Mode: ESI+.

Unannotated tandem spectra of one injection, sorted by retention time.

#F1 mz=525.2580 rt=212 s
79.0581 5
91.0597 7
105.0750 5
121.0698 5
128.0635 10
142.0899 4
143.0911 7
144.0962 4
145.0705 4
169.1087 9
171.1184 7
179.0941 7
186.1171 9
201.1252 6
213.0960 13
241.0900 9
249.1710 7
342.6561 4
407.2222 13
408.2392 5
421.2440 100
422.2443 27

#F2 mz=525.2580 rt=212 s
91.0556 8
93.0755 14
105.0765 7
117.0760 7
119.0917 7
129.0750 9
130.0860 7
131.0935 11
133.1092 9
141.0759 6
157.1079 10
169.1042 10
181.1017 13
182.1150 12
213.0978 9
231.1480 8
241.0959 36
407.2296 25
408.2370 19
421.2484 100
423.2466 14
447.7750 19

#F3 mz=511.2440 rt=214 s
79.0568 4
91.0551 6
105.0725 13
107.0910 4
117.0744 6
128.0645 5
129.0744 8
131.0848 4
133.0609 4
133.1065 5
143.0930 5
145.0726 4
155.0946 9
157.0735 4
183.0833 4
201.0997 4
213.0969 5
217.1269 10
241.0893 9
306.9808 8
407.2293 100
408.2296 20

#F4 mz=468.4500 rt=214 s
62.0635 7
81.0757 6
84.0788 4
95.0877 7
102.0939 19
111.0429 6
128.1124 13
183.1239 14
212.2509 8
230.2534 40
251.9571 8
311.3034 98
312.3049 34
313.3167 6
326.3156 21
368.3637 100
369.3594 9
394.3839 5
452.3900 14
453.4664 8
457.2408 6
468.4506 9

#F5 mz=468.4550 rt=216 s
55.0573 5
85.0698 8
100.0803 6
102.0952 30
114.0953 6
119.0839 4
122.0737 5
123.1193 8
189.1233 6
212.2466 5
230.2532 12
310.1620 5
311.3002 100
312.3141 25
313.3049 6
328.3372 9
350.8178 7
360.3459 6
368.3564 41
369.3648 6
383.1582 6
452.0092 6

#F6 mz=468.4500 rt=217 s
84.0842 5
85.0656 11
97.1058 6
102.0929 57
105.0722 7
121.1017 4
132.1131 5
141.0731 6
153.1357 4
173.1007 5
292.1323 5
307.8704 5
311.3025 100
312.3034 16
313.3204 11
328.3365 3
349.8261 4
361.3437 8
368.3671 33
369.3681 8
394.3766 3
394.3964 4

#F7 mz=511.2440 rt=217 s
91.0582 6
109.1071 3
117.0738 4
128.0687 3
129.0721 12
141.0765 2
165.0808 3
179.0878 4
183.0871 4
209.1069 3
217.1254 13
218.1256 2
241.0856 3
243.1628 2
400.4625 2
407.2330 100
408.2307 16
409.2334 3

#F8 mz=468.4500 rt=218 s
68.0482 9
79.0585 10
85.0685 6
95.0921 11
102.0872 12
102.0952 27
123.1233 14
128.1060 5
136.0703 7
160.0847 5
164.0857 8
231.0203 5
248.0868 8
260.0904 6
296.9416 8
311.3036 100
312.3068 22
349.8217 6
360.8993 6
368.3608 61
369.3629 25
454.3643 6

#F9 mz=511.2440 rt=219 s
105.0759 11
117.0769 27
119.0896 4
123.1200 4
129.0721 3
130.0895 5
133.1095 7
139.0786 4
155.0865 4
165.0754 4
181.0722 6
183.1189 9
195.0749 4
213.0990 9
215.0766 3
217.1239 16
241.0968 9
333.0113 5
389.4635 11
392.8547 7
407.2320 100
408.2418 16

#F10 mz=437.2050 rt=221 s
102.9673 6
129.0750 13
147.0453 3
154.0670 3
203.1346 4
203.1886 10
245.1193 3
259.1049 20
259.1364 6
260.1410 3
272.1178 5
273.1040 4
273.1247 6
288.9004 4
296.0776 5
308.3040 4
313.1852 4
328.2054 6
375.9755 4
407.2006 6
423.1569 3
437.2066 100

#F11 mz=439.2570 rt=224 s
91.0575 8
151.0413 8
163.8730 6
217.1078 16
221.0959 13
224.0947 9
241.0898 9
245.1239 9
247.1532 20
259.1068 10
273.1222 34
283.2208 6
283.2701 6
313.1902 38
317.1383 6
341.0779 6
348.0334 6
359.8342 6
363.2377 11
398.0671 12
407.2234 28
439.2547 100

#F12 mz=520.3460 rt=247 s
137.0742 41
138.0740 2
149.1066 2
152.0388 2
166.0638 2
192.1003 2
266.1239 4
269.1576 2
290.1227 6
295.2343 2
308.1325 17
309.1882 2
333.3328 2
402.0863 2
405.2503 2
406.2652 5
408.2757 3
444.8268 3
460.3509 8
484.3274 2
504.3586 3
520.3483 100

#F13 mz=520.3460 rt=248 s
86.0996 3
91.0557 2
98.9866 3
137.0734 41
138.0805 3
138.9943 3
147.0510 2
184.0749 2
227.2061 4
249.0865 3
266.1153 5
290.1189 5
306.1507 5
308.1115 2
308.1378 3
317.7781 3
401.2083 2
407.2680 4
477.3433 2
484.3238 4
487.2140 2
520.3452 100

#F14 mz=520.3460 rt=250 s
137.0705 57
138.0728 6
152.0371 13
171.1333 13
179.0710 5
212.1735 7
232.0194 18
243.1562 4
266.1184 7
290.1120 12
308.1300 16
362.1468 6
378.2664 7
405.2071 14
406.2658 9
407.2774 30
415.8210 9
436.7279 9
477.3403 7
477.3627 14
483.3436 6
520.3470 100

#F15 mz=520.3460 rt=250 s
137.0745 53
137.1826 7
138.0778 7
182.0066 12
184.0788 9
191.0857 7
248.1056 11
266.1162 14
290.1213 7
291.1107 5
378.2677 13
406.2617 7
407.2395 7
407.2640 11
407.2932 12
458.3426 17
459.3468 8
477.3285 7
478.3416 7
482.8542 7
503.3447 6
520.3494 100

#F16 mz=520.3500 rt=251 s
95.0508 2
137.0742 68
138.0817 3
147.0641 2
195.0499 2
211.1571 2
248.1044 5
266.1299 3
282.2749 2
290.1231 8
308.1301 7
321.0124 2
378.2764 6
406.2571 15
407.2952 2
442.3255 4
459.3374 8
460.3262 4
477.3415 6
478.2433 2
511.5528 7
520.3498 100

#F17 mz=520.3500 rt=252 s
109.1092 6
117.0829 4
135.0565 4
137.0723 44
138.0765 14
184.0895 5
195.0627 6
248.1006 4
266.1117 8
290.1163 13
308.1306 19
375.1815 3
378.2772 10
399.2726 4
407.2683 4
420.1823 6
425.8105 5
444.8126 4
459.3463 21
460.3407 7
477.3336 5
520.3475 100

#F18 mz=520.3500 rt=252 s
104.1091 7
137.0607 13
137.0714 58
138.0730 12
184.0824 6
237.1233 5
290.1255 6
308.1215 5
308.1393 5
309.1296 10
365.2534 5
375.1746 4
378.2698 7
399.2563 4
406.2539 12
406.2724 5
406.4107 4
408.2758 7
423.3087 10
459.3395 10
492.4023 4
520.3527 100

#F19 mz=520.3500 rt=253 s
94.0740 5
119.0923 3
137.0761 53
138.0795 6
143.0808 8
153.0233 4
184.0762 3
187.0844 3
224.0710 3
227.2113 4
243.1510 4
280.1545 4
308.1388 3
351.0946 4
406.2776 6
407.2651 12
432.3632 7
459.3284 10
477.3487 6
503.3648 4
513.2176 7
520.3465 100

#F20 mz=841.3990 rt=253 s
143.0539 1
144.0659 1
155.0740 1
203.1035 1
213.0900 1
338.2187 1
453.1327 1
456.1412 1
478.0821 1
492.4464 1
501.8134 1
564.3781 1
591.2778 1
614.9467 1
659.6937 1
673.7658 1
727.4163 1
742.4662 1
781.4031 1
782.3522 1
831.2794 2
841.3972 100

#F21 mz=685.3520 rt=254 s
95.0543 3
107.0538 18
133.0755 2
135.0855 100
136.0904 11
145.0674 3
147.0869 3
173.1010 21
191.1149 2
209.1232 10
325.1972 2

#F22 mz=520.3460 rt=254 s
91.0594 5
109.1058 9
128.0770 5
137.0748 50
138.9881 6
145.0961 18
249.1063 5
253.2080 6
265.1525 5
266.1121 6
309.2307 11
322.1434 5
322.8061 7
380.2054 5
386.2812 7
406.2548 5
407.8235 9
408.2697 6
478.2916 5
478.3732 10
502.3371 10
520.3515 100

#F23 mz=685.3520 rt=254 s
107.0531 22
133.0718 2
135.0856 100
136.0896 5
145.0719 2
147.0813 6
173.1023 10
191.1128 4
209.1259 7
277.1298 2
305.1663 4
324.1617 2
325.1826 3
457.2481 6

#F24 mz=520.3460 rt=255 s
106.0349 5
137.0742 75
141.0674 9
179.0197 4
195.0513 8
211.0772 8
225.0798 6
226.1874 6
229.1944 6
248.0992 7
256.1936 5
266.1188 6
290.1050 11
290.1203 6
308.1348 36
322.1535 10
369.8670 4
378.2764 12
406.2462 12
406.2762 4
444.7976 4
520.3497 100

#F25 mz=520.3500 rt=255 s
137.0741 29
139.8337 2
152.0378 2
184.0791 1
194.0503 3
211.0864 2
248.1087 7
266.1131 2
266.1343 2
290.1216 6
292.1002 2
307.1533 2
308.1265 6
308.1454 3
309.1328 3
378.2598 2
389.0639 2
406.2624 8
407.2778 2
471.3136 2
477.2907 1
520.3535 100

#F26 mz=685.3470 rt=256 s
91.0587 2
95.0529 5
107.0517 15
135.0851 100
136.0877 6
145.0710 3
147.0842 5
161.1512 2
173.1009 19
174.1116 3
191.1119 10
209.1224 9
210.1253 2
457.2517 4

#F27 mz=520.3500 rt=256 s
137.0744 35
138.0749 2
153.0200 1
167.0825 1
194.0482 2
197.1280 2
249.0878 2
253.1325 1
266.1236 1
290.1251 5
304.1448 1
308.1293 9
309.1428 3
320.9066 2
378.2696 3
379.2709 1
406.2652 4
434.2378 1
463.1086 1
477.3497 1
502.3467 2
520.3475 100

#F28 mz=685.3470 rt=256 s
105.0713 4
107.0521 17
108.0609 2
133.0694 6
135.0856 100
136.0901 11
147.0754 3
161.1028 4
173.1030 24
185.1031 4
191.1142 5
192.1219 2
209.1255 7
221.1190 2
245.1619 2
325.1792 5
341.1892 2
412.3089 4
420.2319 4
457.2496 3
517.7654 2

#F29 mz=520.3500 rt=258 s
137.0737 34
138.0747 1
147.0570 1
152.0339 1
194.0557 1
218.0928 1
248.1077 2
249.1136 1
266.1198 1
290.1211 3
291.1211 3
308.1297 12
309.1340 2
378.2716 4
379.2701 1
406.2672 4
407.2694 2
423.2898 1
477.2819 1
503.3507 1
520.3492 100

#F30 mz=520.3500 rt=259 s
111.0463 1
137.0728 25
137.1456 1
138.8492 1
147.0591 1
194.0466 1
218.0941 1
248.1081 2
266.1287 1
281.1368 1
290.1180 4
308.1302 8
309.1382 1
347.1473 1
378.2743 3
379.2296 1
383.0518 1
406.2649 4
484.3350 1
502.3323 1
504.3523 1
520.3462 100

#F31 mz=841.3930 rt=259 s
151.0598 1
203.1186 1
310.1786 1
375.2080 1
377.1812 1
614.2920 1
782.3552 1
839.0261 1
841.3971 100

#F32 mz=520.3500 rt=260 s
105.0731 2
137.0733 36
138.0739 6
143.0876 1
147.0607 2
152.0404 1
194.0438 2
248.1273 1
249.0893 2
266.1181 1
290.1206 6
308.1320 10
309.1278 1
309.1413 1
378.2733 4
380.2638 1
406.2603 4
407.2683 2
423.2823 1
484.3182 2
502.3297 1
520.3513 100

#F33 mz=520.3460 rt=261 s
137.0737 47
138.0800 2
147.0582 1
152.0361 2
179.0764 1
184.0886 2
194.0476 4
197.1967 2
248.1077 2
290.1183 6
308.1314 9
309.1241 1
309.1482 1
378.2742 8
379.2748 2
406.2659 8
423.2860 1
425.8187 1
427.7947 1
475.3406 1
520.3502 100

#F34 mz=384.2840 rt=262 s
84.0479 100
84.9655 6
93.0726 7
102.0587 37
107.0893 6
111.0779 8
115.0611 6
124.0795 7
127.0646 6
129.0759 7
130.0521 12
143.0964 7
145.1049 7
148.0588 6
166.0746 6
214.0855 7
229.8823 7
252.2346 8
266.1343 16
287.8622 11
289.8436 14
305.8753 9

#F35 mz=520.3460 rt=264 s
105.0375 3
125.0047 2
125.0288 2
135.0852 2
137.0744 61
138.0732 3
194.0418 2
246.1341 3
248.1052 5
266.1238 5
286.9584 5
290.1154 4
308.1263 12
378.2758 2
378.2955 1
406.2662 8
407.2684 9
408.2677 2
439.2674 1
459.3323 3
502.3458 2
520.3482 100

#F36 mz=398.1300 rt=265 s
114.0082 3
139.9648 4
167.9628 4
168.9754 4
169.9780 11
179.9882 4
180.9907 11
181.9964 5
208.9905 33
209.9972 40
211.0020 27
223.0061 53
224.0123 9
237.0251 7
251.0379 15
251.1425 3
252.0378 8
293.0877 100
294.0926 16
295.0891 6
306.1111 3
311.0966 12

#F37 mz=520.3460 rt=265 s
109.0645 3
137.0754 34
138.0751 6
152.0350 3
168.0286 7
283.7565 3
290.1255 4
308.1086 3
308.1300 4
334.1763 3
378.2709 13
380.2942 3
406.2605 5
407.2681 13
408.2824 4
409.3161 3
424.4721 4
425.8124 5
440.2617 7
477.4280 6
484.3352 4
520.3464 100

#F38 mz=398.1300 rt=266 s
98.0118 5
132.0720 4
138.0060 5
139.9628 8
141.9840 5
167.9660 5
169.9769 7
180.9952 10
182.0043 11
208.9911 27
209.9972 38
211.0036 11
211.9967 6
223.0065 51
224.0130 12
225.0035 10
237.0234 20
251.0400 11
293.0849 100
294.0896 10
295.0822 7
311.0953 9

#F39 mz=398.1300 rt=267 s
98.0093 9
140.9780 6
141.9816 5
167.9643 6
169.9779 17
179.9828 4
180.9942 13
208.9894 40
209.9980 42
211.0033 22
211.9950 7
223.0073 44
223.2160 6
237.0216 26
239.0224 5
251.0388 18
252.0365 7
253.0342 5
293.0857 100
294.0894 15
296.2994 12
306.1182 8

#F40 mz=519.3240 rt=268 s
106.0699 18
128.0638 17
133.1598 17
137.0742 100
138.0727 42
145.1034 21
150.0341 24
187.1041 35
189.0565 17
231.0557 33
268.7059 22
290.2792 30
308.1304 44
321.0213 19
339.2343 20
373.0859 27
378.2060 18
379.2690 29
405.2485 24
407.7953 28
459.3435 33
519.3236 95

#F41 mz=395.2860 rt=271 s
94.0698 6
109.1092 5
112.9559 5
117.0483 5
138.0053 5
140.9756 7
167.9663 16
168.9719 9
169.9837 10
179.9857 6
205.0468 5
208.9877 38
210.0110 10
211.0209 5
223.0072 51
224.0153 5
239.0607 8
251.0392 19
280.8867 6
293.0864 100
309.2993 6
380.1126 9

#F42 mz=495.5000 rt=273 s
79.0607 1
80.0572 2
84.0452 3
84.0881 1
116.0746 1
131.0928 1
140.1136 6
177.0944 2
182.0652 1
205.0977 1
212.2382 5
238.0962 2
240.2362 2
250.2646 1
266.2545 10
268.2652 1
285.2688 2
293.2978 1
327.3065 2
351.3441 1
380.3801 2
495.4992 100

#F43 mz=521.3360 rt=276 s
77.0415 16
83.0906 10
95.0848 12
111.1207 10
138.0867 14
138.0936 11
162.1038 10
194.0358 14
238.1885 9
288.1552 10
290.1235 11
325.2141 10
331.0195 12
407.2664 35
439.2462 14
450.3021 9
459.3399 34
476.3287 9
477.3575 26
485.3592 18
510.2078 20
521.3384 100

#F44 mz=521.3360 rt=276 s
91.0571 13
93.0737 29
123.1236 16
138.0973 43
191.0912 14
211.0995 9
279.9377 12
309.1945 14
376.1073 10
390.1955 16
407.2650 100
407.7967 16
408.2637 21
409.2566 9
419.3009 9
425.8386 9
459.3333 43
463.2963 12
476.3387 11
477.3401 86
503.3320 25
521.3425 81

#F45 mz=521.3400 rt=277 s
67.0571 6
98.9883 8
138.0984 19
142.0937 7
195.1236 8
281.0621 8
295.2064 14
309.1867 20
381.9510 8
385.7897 8
391.0497 8
406.2443 20
407.2605 75
459.3279 81
459.3893 7
460.3396 20
461.3383 9
477.3417 12
485.3188 7
503.3313 29
504.3710 7
521.3329 100

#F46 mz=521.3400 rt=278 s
137.0770 5
138.0979 29
162.1110 4
169.1106 10
284.9173 5
296.2186 5
305.2310 11
309.1981 18
310.1964 9
375.1873 5
407.2683 82
408.2707 22
408.3434 6
459.3362 46
460.3393 34
476.3241 4
477.3440 16
477.3738 9
478.3735 5
503.2869 5
503.3236 20
521.3327 100

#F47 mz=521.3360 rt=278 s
129.0666 4
135.1205 5
138.0965 18
139.1005 3
295.2049 3
309.1822 9
309.2083 5
310.2033 3
375.1833 4
407.2632 72
407.7963 10
408.2691 19
441.3166 5
459.3363 35
460.3333 18
461.3381 5
477.3503 19
478.3439 11
479.3529 3
503.3224 14
511.3795 5
521.3320 100

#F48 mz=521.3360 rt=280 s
116.0695 4
136.0780 4
138.0874 8
138.1035 5
171.0818 4
251.0117 6
282.1433 8
296.2194 6
310.1961 6
315.1252 4
362.2363 4
405.1994 7
407.2668 53
408.2680 23
409.2601 5
441.3104 4
459.3307 53
460.3344 19
477.3416 41
478.3540 9
503.3246 13
521.3360 100

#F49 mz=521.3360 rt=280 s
95.0868 9
107.0854 6
111.0850 6
114.0599 6
125.1074 8
138.0977 32
233.1591 12
260.0917 6
269.1593 7
308.1800 8
327.1043 7
329.9262 9
407.2658 100
408.2393 11
408.2740 27
414.3407 6
459.3273 51
460.3360 44
477.3370 12
478.3410 31
479.3527 8
521.3318 81

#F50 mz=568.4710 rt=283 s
81.0722 16
84.0827 5
85.0913 3
95.0839 4
97.1019 11
101.0289 2
102.0946 47
105.0727 4
108.9086 5
109.0996 4
123.1234 37
125.1038 5
128.1116 5
135.0819 4
141.1677 2
311.1010 2
311.3031 100
312.3031 22
368.3614 89
369.3673 24
394.3760 5
509.1503 7

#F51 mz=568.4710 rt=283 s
79.0573 4
81.0760 8
84.0835 9
94.0794 3
102.0947 28
103.0971 2
108.0927 8
109.1037 3
111.1203 2
123.1188 24
128.1124 3
192.9796 3
208.0822 4
209.1269 2
210.0972 3
311.3014 100
312.3059 15
368.3611 70
369.3661 12
370.3704 2
409.7027 3
516.7838 4

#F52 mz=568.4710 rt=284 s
79.0594 2
81.0741 6
84.0852 4
95.0888 5
102.0959 48
111.0903 2
123.1207 22
124.1221 2
128.1074 2
197.1021 7
311.3023 100
312.3088 23
313.3013 3
342.0308 2
368.3620 60
369.3694 15

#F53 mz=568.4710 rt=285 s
81.0731 16
84.0854 17
85.0862 3
95.0891 6
102.0950 53
103.0937 2
121.0328 2
123.1208 27
124.1307 3
128.1088 3
155.0679 2
157.1116 3
310.3205 3
311.3023 100
312.3096 29
313.2877 6
368.3638 82
368.3993 7
369.3613 19
378.2791 6
390.1283 5
394.3717 3

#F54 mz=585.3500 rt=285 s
91.0582 18
105.0755 24
121.0692 100
121.1011 14
128.0676 44
129.0734 20
131.0911 30
136.1192 14
142.0837 18
143.0886 62
157.1076 21
159.0854 51
167.0949 19
204.1006 22
210.1103 27
236.1352 24
284.1699 20
329.1860 19
404.2162 24
493.2998 16
494.2866 14
585.3422 35

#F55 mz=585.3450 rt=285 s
80.0562 37
111.0312 25
115.0574 18
119.0925 29
121.0688 100
128.0639 50
130.0890 21
142.0841 18
143.0896 100
145.0691 34
159.0876 44
193.1051 36
204.1009 18
209.1041 22
218.1132 41
363.1849 23
389.2021 19
450.2696 21
485.7809 21
493.2787 71
497.2777 19
585.3497 37

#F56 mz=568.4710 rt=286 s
79.0568 3
84.0895 9
101.0259 4
102.0924 37
103.1017 4
123.1241 17
128.1046 3
156.0907 3
173.0831 3
186.0959 4
192.1059 3
208.1938 5
223.9851 3
268.2951 3
296.1809 4
311.3029 100
312.3066 21
368.3628 79
369.3639 20
394.3896 3
523.4426 3
539.6658 4

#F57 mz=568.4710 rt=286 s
81.0751 20
102.0966 23
107.0900 9
123.1227 20
128.1164 6
169.2205 4
185.1319 4
193.1076 8
210.1348 4
236.1546 5
252.0943 4
271.1127 7
311.2999 100
312.3093 33
315.1425 6
364.1926 22
368.3640 59
394.3792 9
432.8374 5
488.3731 5
492.7626 8
516.7952 5

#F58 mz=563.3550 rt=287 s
91.0601 32
105.0733 42
121.0704 100
143.0928 55
144.1001 31
145.0751 21
148.0711 29
159.0821 22
168.0945 31
169.1055 24
171.0861 36
181.1030 45
196.0970 21
209.1021 43
210.1119 21
223.1165 27
236.1245 27
251.1533 52
449.2843 21
480.0094 20
502.3437 23
523.2822 33

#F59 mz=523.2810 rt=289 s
97.1022 4
99.0871 4
119.0894 4
125.0017 5
136.0726 4
167.0954 5
183.1089 6
184.0776 8
226.2585 4
229.1581 4
252.2327 6
293.0807 4
376.1069 8
378.0802 3
402.8256 4
407.1340 3
411.0272 3
421.2436 8
463.8726 3
478.3423 4
482.0182 6
523.2813 100

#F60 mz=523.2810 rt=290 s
83.0872 3
95.0900 3
102.0598 7
131.0863 3
133.1027 6
133.9859 4
147.0853 4
173.0806 3
209.0407 3
212.2433 3
257.1433 3
304.1962 3
325.8348 5
334.1727 4
337.2493 5
385.7697 4
407.7778 3
421.2415 3
478.3434 3
505.2729 3
519.1310 4
523.2819 100

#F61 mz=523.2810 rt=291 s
83.0566 5
95.0901 9
114.0913 4
115.0588 15
136.1153 4
147.1206 5
147.1347 5
161.1160 13
177.1275 8
177.9861 5
184.0796 20
213.1225 6
221.1311 4
282.0984 5
314.0648 4
333.1666 10
359.2004 4
376.0962 4
421.2409 4
432.3293 5
438.4308 5
523.2808 100

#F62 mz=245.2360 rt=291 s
67.0593 5
77.0423 27
78.0408 4
79.0567 50
91.0568 100
91.0641 16
92.0617 8
93.0708 19
95.0922 10
96.0915 5
103.0588 6
105.0750 35
107.0534 6
107.0670 22
107.0876 21
109.1029 10
119.0892 9
124.0918 58
133.1093 14
135.1286 4
161.1397 6
175.1445 11

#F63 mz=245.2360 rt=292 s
67.0574 11
77.0417 71
79.0561 18
81.0736 22
82.0760 11
91.0578 100
93.0746 37
95.0876 16
103.0605 6
105.0754 34
107.0618 6
107.0697 7
112.1353 29
112.9900 21
117.0660 22
119.0907 35
121.1034 8
124.0922 49
131.0832 7
134.1086 10
137.1382 6
215.0899 7
